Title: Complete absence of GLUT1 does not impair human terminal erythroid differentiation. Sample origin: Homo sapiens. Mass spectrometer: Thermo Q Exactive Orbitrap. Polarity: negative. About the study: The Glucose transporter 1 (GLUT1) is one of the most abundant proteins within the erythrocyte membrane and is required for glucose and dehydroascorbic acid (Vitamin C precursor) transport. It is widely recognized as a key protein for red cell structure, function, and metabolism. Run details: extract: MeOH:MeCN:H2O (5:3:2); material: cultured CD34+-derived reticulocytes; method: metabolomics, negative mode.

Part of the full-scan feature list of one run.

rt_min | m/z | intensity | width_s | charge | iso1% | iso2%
2.20 | 273.135 | 4.8e5 | 2 | 1 | 12 | 6
2.20 | 112.984 | 8.7e4 | 8 | - | - | -
2.20 | 319.140 | 8.7e4 | 1 | - | - | -
2.20 | 599.359 | 3.2e5 | 2 | 1 | 36 | 7
2.20 | 211.170 | 1.4e5 | 2 | - | - | -
2.21 | 255.196 | 1.2e5 | 2 | 1 | 14 | -
2.22 | 233.154 | 1.2e6 | 2 | 1 | 15 | -
2.22 | 291.196 | 9.7e4 | 2 | - | - | -
2.22 | 197.154 | 8.9e4 | 6 | - | - | -
2.22 | 185.154 | 6.9e5 | 3 | 1 | 11 | -
2.22 | 453.271 | 4.1e5 | 26 | 1 | 27 | 6
2.22 | 91.020 | 3.0e5 | 3 | - | - | -
2.22 | 297.243 | 1.7e5 | 3 | 1 | 22 | -
2.22 | 411.169 | 1.1e5 | 18 | - | - | -
2.22 | 293.212 | 7.1e4 | 3 | 1 | 21 | -
2.23 | 149.008 | 8.0e6 | 2 | 1 | 3 | 6
2.23 | 166.039 | 4.5e6 | 2 | 1 | 6 | 4
2.23 | 150.008 | 7.9e5 | 2 | 1 | 5 | 4
2.23 | 423.074 | 3.0e5 | 2 | 1 | 33 | 47
2.24 | 165.040 | 4.5e7 | 2 | 1 | 4 | 7
2.24 | 74.989 | 2.8e5 | 2 | - | - | -
2.24 | 387.097 | 1.3e5 | 2 | 1 | 31 | -
2.24 | 433.102 | 9.5e4 | 2 | - | - | -
2.24 | 225.061 | 8.7e4 | 2 | - | - | -
2.25 | 539.338 | 2.3e5 | 1 | 1 | 34 | -
2.27 | 335.150 | 2.0e5 | 2 | 1 | 21 | -
2.27 | 441.195 | 1.9e5 | 2 | 1 | 28 | -
2.27 | 495.182 | 1.8e5 | 2 | 1 | 33 | 40
2.27 | 307.194 | 1.6e5 | 17 | - | - | -
2.27 | 522.201 | 9.6e4 | 2 | - | - | -
2.28 | 205.159 | 4.8e6 | 2 | 1 | 15 | -
2.28 | 365.218 | 8.4e5 | 16 | 1 | 22 | 6
2.29 | 250.145 | 2.0e5 | 2 | 1 | 14 | -
2.29 | 295.228 | 6.9e4 | 3 | 1 | 25 | -
2.31 | 539.338 | 1.6e5 | 2 | 1 | 39 | -
2.32 | 199.169 | 4.3e6 | 2 | 1 | 13 | 1
2.32 | 529.465 | 2.4e5 | 2 | 1 | 37 | -
2.32 | 299.259 | 2.3e5 | 3 | 1 | 21 | -
2.33 | 297.243 | 3.8e5 | 2 | 1 | 18 | -
2.33 | 407.265 | 3.6e5 | 30 | - | - | -
2.33 | 443.242 | 3.3e5 | 30 | 1 | 23 | -
2.33 | 143.106 | 2.8e5 | 26 | - | - | -
2.33 | 470.261 | 1.5e5 | 32 | - | - | -
2.33 | 114.933 | 1.4e5 | 11 | - | - | -
2.33 | 425.185 | 1.4e5 | 16 | - | - | -
2.33 | 112.984 | 1.3e5 | 9 | - | - | -
2.33 | 341.174 | 1.1e5 | 11 | 1 | 15 | -
2.33 | 91.020 | 9.5e4 | 4 | - | - | -
2.33 | 403.288 | 8.3e4 | 15 | - | - | -
2.33 | 375.293 | 3.8e6 | 46 | 1 | 23 | 3
2.33 | 305.197 | 2.5e6 | 17 | 1 | 13 | -
2.33 | 390.312 | 2.4e6 | 62 | - | - | -
2.33 | 449.294 | 2.1e5 | 19 | 1 | 32 | 18
2.33 | 885.550 | 1.4e5 | 3 | 1 | 55 | 17
2.33 | 617.482 | 1.1e5 | 26 | 1 | 47 | 18
2.33 | 121.028 | 9.5e4 | 14 | - | - | -
2.33 | 329.288 | 8.5e4 | 70 | - | - | -
2.33 | 392.308 | 7.0e4 | 25 | - | - | -
2.36 | 225.185 | 1.2e5 | 2 | 1 | 17 | -
2.36 | 299.202 | 6.8e4 | 2 | - | - | -
2.37 | 339.327 | 7.8e4 | 5 | 1 | 22 | -
2.37 | 575.174 | 8.1e4 | 2 | 1 | 38 | -
2.39 | 239.059 | 1.9e7 | 2 | 1 | 1 | 10
2.39 | 223.028 | 1.4e7 | 2 | 1 | 2 | 10
2.39 | 165.040 | 9.2e6 | 2 | 1 | 4 | 7
2.39 | 240.058 | 2.3e6 | 2 | 1 | 10 | 6
2.39 | 224.027 | 1.9e6 | 2 | 1 | 8 | 5
2.39 | 149.008 | 1.6e6 | 2 | 1 | 3 | 6
2.39 | 166.039 | 9.5e5 | 2 | 1 | 6 | 4
2.39 | 810.529 | 5.0e5 | 35 | 1 | 50 | -
2.39 | 701.594 | 4.1e5 | 41 | - | - | -
2.39 | 467.286 | 4.0e5 | 28 | - | - | -
2.39 | 497.092 | 3.9e5 | 2 | 1 | 40 | 51
2.39 | 91.021 | 2.9e5 | 2 | 1 | 3 | -
2.39 | 429.213 | 2.3e5 | 1 | 1 | 28 | -
2.39 | 74.989 | 1.6e5 | 2 | - | - | -
2.39 | 150.008 | 1.5e5 | 2 | - | - | -
2.39 | 507.121 | 1.5e5 | 2 | 1 | 40 | 25
2.39 | 445.239 | 1.2e5 | 29 | - | - | -
2.39 | 121.028 | 1.1e5 | 29 | 1 | 9 | -
2.39 | 408.268 | 9.4e4 | 24 | - | - | -
2.39 | 818.591 | 8.6e4 | 31 | - | - | -
2.39 | 836.544 | 6.9e4 | 32 | 1 | 55 | -
2.39 | 535.407 | 6.9e4 | 13 | - | - | -
2.40 | 391.315 | 2.5e5 | 60 | - | - | -
2.40 | 417.340 | 1.0e5 | 62 | 1 | 27 | -
2.40 | 365.342 | 1.4e5 | 5 | 1 | 26 | -
2.40 | 641.572 | 9.7e4 | 41 | 1 | 54 | 19
2.41 | 389.309 | 9.3e6 | 62 | - | - | -
2.41 | 519.390 | 7.9e5 | 44 | 1 | 34 | 7
2.41 | 687.578 | 3.4e5 | 38 | 1 | 48 | 14
2.41 | 702.597 | 2.4e5 | 35 | 1 | 33 | 10
2.41 | 391.306 | 2.2e5 | 67 | - | - | -
2.41 | 555.441 | 1.6e5 | 8 | 1 | 35 | 12
2.41 | 468.289 | 1.3e5 | 30 | - | - | -
2.41 | 804.576 | 8.4e4 | 33 | - | - | -
2.42 | 132.899 | 1.3e5 | 5 | - | - | -
2.42 | 213.185 | 4.6e5 | 4 | 1 | 13 | -
2.43 | 655.421 | 3.8e6 | 2 | 1 | 43 | 11
2.43 | 691.398 | 6.7e5 | 2 | 1 | 42 | 32
2.43 | 718.417 | 3.0e5 | 2 | 1 | 43 | 11
2.43 | 701.427 | 8.1e4 | 2 | 1 | 46 | -
2.44 | 653.406 | 9.7e4 | 2 | 1 | 39 | -
2.44 | 816.576 | 8.7e4 | 32 | - | - | -
2.45 | 277.217 | 7.3e4 | 2 | - | - | -
2.46 | 171.102 | 1.6e5 | 2 | 1 | 9 | -
2.46 | 347.259 | 1.7e5 | 2 | 1 | 28 | -
2.48 | 577.357 | 8.2e4 | 2 | 1 | 41 | -
2.48 | 559.346 | 1.2e5 | 2 | 1 | 39 | -
2.52 | 385.307 | 2.2e5 | 2 | 1 | 23 | -
2.52 | 371.291 | 1.7e5 | 2 | 1 | 19 | 4
2.54 | 738.508 | 3.8e5 | 16 | 1 | 46 | -
2.54 | 764.523 | 1.8e5 | 23 | 1 | 49 | -
2.54 | 802.560 | 7.9e4 | 32 | - | - | -
2.55 | 303.233 | 3.9e5 | 2 | 1 | 23 | -
2.56 | 227.201 | 3.5e6 | 2 | 1 | 15 | 1
2.56 | 557.497 | 1.4e5 | 2 | 1 | 40 | -
2.59 | 254.220 | 1.3e5 | 3 | - | - | -
2.62 | 253.217 | 7.1e5 | 4 | - | - | -
2.62 | 507.347 | 3.8e5 | 2 | 1 | 34 | -
2.63 | 311.295 | 1.4e5 | 3 | 1 | 24 | -
2.64 | 239.059 | 2.8e6 | 2 | 1 | 2 | 10
2.64 | 223.028 | 2.0e6 | 2 | 1 | 3 | 10
2.64 | 313.078 | 7.6e5 | 2 | - | - | -
2.64 | 91.020 | 4.4e5 | 2 | - | - | -
2.64 | 240.058 | 3.5e5 | 2 | 1 | 9 | 6
2.64 | 224.027 | 2.6e5 | 2 | 1 | 8 | 6
2.64 | 297.047 | 1.7e5 | 2 | - | - | -
2.64 | 314.077 | 1.6e5 | 2 | - | - | -
2.64 | 315.075 | 1.1e5 | 2 | 1 | 14 | -
2.64 | 571.111 | 8.1e4 | 2 | 1 | 40 | 69
2.65 | 279.233 | 2.1e6 | 2 | 1 | 18 | 2
2.68 | 241.217 | 7.1e5 | 2 | - | - | -
2.72 | 241.217 | 1.3e6 | 2 | 1 | 15 | 1
2.73 | 305.248 | 1.8e5 | 2 | 1 | 20 | -
2.75 | 429.213 | 2.2e5 | 3 | - | - | -
2.80 | 762.508 | 9.0e4 | 21 | - | - | -
2.83 | 267.233 | 1.8e5 | 3 | 1 | 16 | -
2.86 | 535.407 | 6.9e4 | 59 | - | - | -
2.88 | 413.338 | 8.5e4 | 2 | 1 | 22 | -
2.89 | 134.893 | 5.5e6 | 5 | - | - | -
2.89 | 136.890 | 1.9e6 | 4 | - | - | -
2.89 | 135.893 | 6.1e5 | 5 | 1 | 6 | 32
2.89 | 132.899 | 2.9e5 | 5 | - | - | -
2.89 | 429.213 | 2.7e5 | 4 | 1 | 30 | 6
2.89 | 121.028 | 1.0e5 | 4 | - | - | -
2.89 | 187.097 | 9.7e4 | 4 | - | - | -
2.92 | 677.550 | 5.1e5 | 3 | 1 | 49 | 42
2.92 | 587.339 | 1.5e5 | 3 | 1 | 42 | 42
2.92 | 355.158 | 1.5e5 | 2 | 1 | 21 | -
2.92 | 704.569 | 1.1e5 | 3 | 1 | 51 | 16
2.93 | 255.233 | 2.5e7 | 3 | 1 | 17 | 1
2.93 | 585.528 | 4.5e5 | 3 | 1 | 41 | 8
2.93 | 351.220 | 7.3e4 | 3 | 1 | 19 | -
2.97 | 281.248 | 3.0e6 | 2 | 1 | 20 | 2
3.01 | 582.378 | 8.0e4 | 20 | 1 | 34 | -
3.01 | 568.362 | 6.8e4 | 15 | 1 | 36 | -
3.04 | 381.229 | 1.1e5 | 2 | 1 | 29 | -
3.04 | 558.333 | 7.4e4 | 19 | - | - | -
3.05 | 91.020 | 1.1e5 | 3 | - | - | -
3.09 | 269.248 | 6.2e5 | 3 | 1 | 18 | 2
3.11 | 311.169 | 1.5e5 | 48 | - | - | -
3.11 | 118.925 | 1.1e5 | 13 | - | - | -
3.17 | 269.248 | 7.9e5 | 3 | 1 | 18 | -
3.19 | 365.265 | 7.2e5 | 43 | 1 | 20 | 34
3.19 | 325.184 | 1.4e5 | 47 | - | - | -
3.19 | 722.513 | 1.4e5 | 19 | - | - | -
3.19 | 740.524 | 1.1e5 | 24 | 1 | 44 | -
3.20 | 339.200 | 8.0e4 | 39 | - | - | -
3.39 | 265.148 | 1.9e5 | 40 | - | - | -
3.39 | 429.213 | 1.0e5 | 4 | 1 | 32 | -
3.47 | 283.264 | 1.4e7 | 3 | 1 | 20 | 2
3.47 | 613.560 | 1.8e5 | 3 | 1 | 53 | 11
3.47 | 379.252 | 6.8e4 | 3 | 1 | 24 | -
3.61 | 134.864 | 9.2e4 | 23 | - | - | -
3.62 | 951.576 | 2.4e5 | 3 | 1 | 64 | 50
3.62 | 915.599 | 1.9e5 | 3 | 1 | 59 | 21
3.64 | 132.866 | 1.7e5 | 39 | - | - | -
3.66 | 509.361 | 1.1e6 | 25 | 1 | 35 | 37
3.66 | 158.938 | 7.5e5 | 40 | 1 | 2 | -
3.66 | 341.174 | 2.2e5 | 17 | 1 | 18 | 39
3.66 | 166.993 | 1.3e5 | 61 | - | - | -
3.66 | 99.924 | 1.2e5 | 18 | - | - | -
3.66 | 221.121 | 1.1e5 | 15 | - | - | -
3.67 | 305.197 | 9.1e5 | 6 | - | - | -
3.67 | 365.218 | 3.0e5 | 6 | 1 | 20 | 8
3.68 | 239.077 | 3.6e5 | 18 | 1 | 6 | -
3.69 | 117.927 | 1.2e6 | 12 | - | - | -
3.69 | 533.406 | 1.2e6 | 5 | 1 | 37 | 8
3.69 | 701.594 | 6.1e5 | 5 | 1 | 53 | 18
3.69 | 677.550 | 6.0e5 | 6 | 1 | 53 | 45
3.69 | 473.385 | 5.8e5 | 5 | 1 | 35 | 6
3.69 | 512.361 | 1.5e5 | 25 | - | - | -
3.69 | 87.007 | 1.5e5 | 8 | - | - | -
3.69 | 306.200 | 1.2e5 | 7 | - | - | -
3.69 | 593.373 | 1.1e5 | 6 | - | - | -
3.69 | 467.286 | 8.3e4 | 5 | 1 | 26 | -
3.69 | 653.459 | 6.8e4 | 10 | - | - | -
3.69 | 116.927 | 1.2e7 | 12 | - | - | -
3.69 | 114.933 | 5.9e5 | 11 | - | - | -
